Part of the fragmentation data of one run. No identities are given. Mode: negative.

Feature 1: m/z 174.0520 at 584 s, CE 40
88.0404:4 131.0826:100 132.0300:3 155.9475:2 156.9460:2

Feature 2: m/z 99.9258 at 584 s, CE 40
53.8846:3 55.5683:3 60.0680:3 79.2296:3 99.9259:100

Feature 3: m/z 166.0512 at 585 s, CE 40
68.9958:1 79.9573:59 80.9651:4 121.0295:1 136.0524:2 150.0088:2 166.0542:100

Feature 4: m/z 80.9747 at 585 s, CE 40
62.9640:7 64.0936:1 78.9590:100 80.9747:77

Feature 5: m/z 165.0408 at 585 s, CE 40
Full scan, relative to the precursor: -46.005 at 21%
74.9907:11 75.0086:3 78.9589:2 82.0197:2 91.0221:4 93.0013:3 101.8654:2 121.0294:22 149.0095:100 150.0320:2 165.0408:19

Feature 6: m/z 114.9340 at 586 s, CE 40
71.0507:5 79.0340:4 97.9314:31 113.1015:4 114.9340:100

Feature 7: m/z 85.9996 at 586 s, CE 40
85.9996:100 86.0248:6

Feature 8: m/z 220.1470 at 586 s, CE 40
55.0364:1 55.0389:1 55.0443:1 55.0469:1 116.9286:1 148.0531:7 166.0358:1 204.1480:1 205.1235:28 220.1472:100

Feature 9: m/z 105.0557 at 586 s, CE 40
51.1664:60 56.4009:73 59.0135:100 90.9121:62

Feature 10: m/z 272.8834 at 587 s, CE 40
99.9260:2 116.9285:100 236.8624:3 254.8726:3 272.8836:36

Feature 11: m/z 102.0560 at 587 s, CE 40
73.0294:100 74.8791:49 91.9237:43 102.0565:89

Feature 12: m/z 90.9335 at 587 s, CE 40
59.9671:6 74.9907:100 90.9335:7

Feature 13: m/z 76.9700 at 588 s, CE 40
59.9670:3 59.9849:1 76.9700:100

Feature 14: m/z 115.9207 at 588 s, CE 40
99.9258:39 115.9206:100

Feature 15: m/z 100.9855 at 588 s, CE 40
55.4175:100

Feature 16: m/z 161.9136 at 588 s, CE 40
61.9882:2 99.9258:2 115.9207:100 161.9138:16

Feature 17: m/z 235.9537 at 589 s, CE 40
59.0138:3 61.9882:100 101.0535:2 116.8910:2 143.0594:2 191.8484:5 206.1282:2 221.1507:21

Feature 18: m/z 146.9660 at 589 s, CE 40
85.0293:51 97.8726:25 103.0398:38 129.0194:100

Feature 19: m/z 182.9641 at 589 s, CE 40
61.9215:11 78.9590:45 90.9235:100 123.0088:32 137.0123:17 153.0074:22

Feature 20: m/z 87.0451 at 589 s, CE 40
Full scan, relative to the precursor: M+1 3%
56.1015:3 67.3295:3 78.9590:16 87.0451:100

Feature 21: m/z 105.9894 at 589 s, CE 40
59.9963:100 61.0393:4 78.9591:13 105.9894:15

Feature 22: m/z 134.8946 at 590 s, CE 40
69.8906:3 99.9257:5 107.0504:3 134.8947:100

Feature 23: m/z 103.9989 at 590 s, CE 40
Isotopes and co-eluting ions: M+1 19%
60.0089:100 60.3262:92 63.5810:90 78.4337:87

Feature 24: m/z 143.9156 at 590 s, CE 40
54.9029:15 80.9094:15 99.9257:100

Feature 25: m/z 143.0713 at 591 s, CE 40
53.4244:100 93.4665:97

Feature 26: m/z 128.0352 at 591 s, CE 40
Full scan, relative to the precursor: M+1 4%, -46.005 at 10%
57.5487:22 66.0065:27 110.8342:31 128.0355:100

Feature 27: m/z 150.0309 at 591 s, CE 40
60.0445:30 76.0397:10 87.0272:3 105.0378:100 122.9864:3 150.0309:10

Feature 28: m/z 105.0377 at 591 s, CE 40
51.0929:72 54.0469:70 59.0137:100 83.9732:86

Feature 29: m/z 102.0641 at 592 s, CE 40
54.0834:43 61.9883:46 81.9301:43 102.0639:100

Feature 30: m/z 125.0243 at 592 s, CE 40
53.9319:74 55.2319:86 68.1175:100 71.8825:89

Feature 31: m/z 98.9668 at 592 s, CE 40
50.8808:48 50.9818:64 57.0341:100 97.0229:66

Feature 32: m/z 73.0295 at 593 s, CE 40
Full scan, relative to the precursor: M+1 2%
72.9933:1 73.0294:100

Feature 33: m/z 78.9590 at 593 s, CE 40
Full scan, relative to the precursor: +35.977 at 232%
78.9188:6 78.9590:100

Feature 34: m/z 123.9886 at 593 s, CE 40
66.0349:29 79.9574:100 94.0301:72 96.0455:61

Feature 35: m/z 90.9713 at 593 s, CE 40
59.9671:6 74.9907:100 75.9620:1

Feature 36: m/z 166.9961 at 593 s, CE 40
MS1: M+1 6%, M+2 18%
68.9957:100 73.0296:7 79.9574:16 80.9566:2 80.9651:2 83.0137:5 86.9700:2 118.9719:1 151.0067:5 166.9953:10

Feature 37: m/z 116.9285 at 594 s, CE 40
51.4272:3 99.6879:2 100.9258:100

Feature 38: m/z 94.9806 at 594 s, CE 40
69.1699:2 77.9696:100

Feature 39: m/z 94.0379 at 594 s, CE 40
66.0350:10 66.0427:4 76.9701:20 78.9734:2 94.0379:100

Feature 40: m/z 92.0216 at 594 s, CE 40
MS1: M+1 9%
59.9672:8 60.9667:9 63.0306:5 74.9907:29 75.9904:100 75.9943:19 92.0214:9

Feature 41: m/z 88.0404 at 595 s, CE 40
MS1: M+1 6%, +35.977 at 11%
88.0402:100 88.0481:30

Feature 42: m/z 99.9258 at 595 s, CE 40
50.0229:3 99.9258:100

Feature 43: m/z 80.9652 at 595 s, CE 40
62.9640:6 66.9287:2 78.9591:100 80.9654:40

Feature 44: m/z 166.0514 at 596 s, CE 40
68.9957:2 79.9574:59 80.9652:4 122.0246:2 124.0075:2 136.0529:3 149.0488:1 150.0090:3 151.0279:1 166.0542:100

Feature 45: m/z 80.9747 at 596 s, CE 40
62.9640:8 78.9591:100 80.9747:82

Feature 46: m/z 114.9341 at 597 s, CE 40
71.0505:3 84.0378:3 97.9314:30 114.9341:100

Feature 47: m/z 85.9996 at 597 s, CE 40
55.6774:6 85.9996:100

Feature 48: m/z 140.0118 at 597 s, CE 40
51.3160:30 52.1121:35 58.9350:32 60.2846:32 75.7113:29 78.9590:100 79.5790:30

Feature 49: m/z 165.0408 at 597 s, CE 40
54.9523:2 61.9878:2 74.9908:11 75.0088:3 77.9338:2 78.9591:2 91.0221:5 121.0296:18 135.0462:2 136.0533:3 137.0248:2 149.0095:100 150.0321:3 165.0408:21

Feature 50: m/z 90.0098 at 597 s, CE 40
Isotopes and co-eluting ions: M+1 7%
62.9897:2 90.0098:100

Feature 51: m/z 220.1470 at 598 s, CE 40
51.0539:1 55.0363:1 55.0388:1 55.0443:1 55.0468:1 148.0532:6 177.1291:1 190.1000:1 205.1236:26 205.1454:1 220.1473:100

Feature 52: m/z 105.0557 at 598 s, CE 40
59.0137:100 63.2969:66 69.8807:58

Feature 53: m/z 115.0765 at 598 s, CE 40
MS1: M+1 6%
51.7083:4 69.5105:3 80.5722:3 99.9259:100 113.3135:4

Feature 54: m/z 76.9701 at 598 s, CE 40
59.9672:3 59.9851:1 61.9640:1 76.9701:100

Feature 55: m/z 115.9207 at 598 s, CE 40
81.9651:4 94.9065:4 99.9258:40 115.9208:100

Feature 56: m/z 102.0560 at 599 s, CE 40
61.9881:47 72.9889:42 73.0294:59 102.0560:100

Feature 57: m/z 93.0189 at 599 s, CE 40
65.0396:99 73.0115:36 74.9908:100 76.9876:42

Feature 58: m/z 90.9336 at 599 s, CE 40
59.9671:6 74.9908:100 90.9335:7

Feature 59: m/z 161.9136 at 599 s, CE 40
61.9881:2 78.9590:2 99.9257:1 115.9207:100 161.9138:15

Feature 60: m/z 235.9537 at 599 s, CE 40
61.9883:100 78.9589:2 150.1634:2 191.8497:3 206.1284:3 220.1460:2 221.1504:17

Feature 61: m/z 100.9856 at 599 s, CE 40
101.0250:10 101.0609:100

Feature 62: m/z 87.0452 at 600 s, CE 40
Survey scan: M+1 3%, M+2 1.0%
55.6909:3 56.6515:3 67.8109:3 77.1847:3 78.9592:23 87.0452:100

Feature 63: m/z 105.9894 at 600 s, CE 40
59.9964:100 71.0235:3 78.9591:9 105.9893:11

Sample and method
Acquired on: Thermo Q Exactive HF-X Orbitrap
Sample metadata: run type: pooled QC; method: negative ion data-dependent MS/MS; material: Blood (serum); chromatography: HILIC; SeQuant ZIC- pHILIC (150 x 2.1mm,5um)
Title: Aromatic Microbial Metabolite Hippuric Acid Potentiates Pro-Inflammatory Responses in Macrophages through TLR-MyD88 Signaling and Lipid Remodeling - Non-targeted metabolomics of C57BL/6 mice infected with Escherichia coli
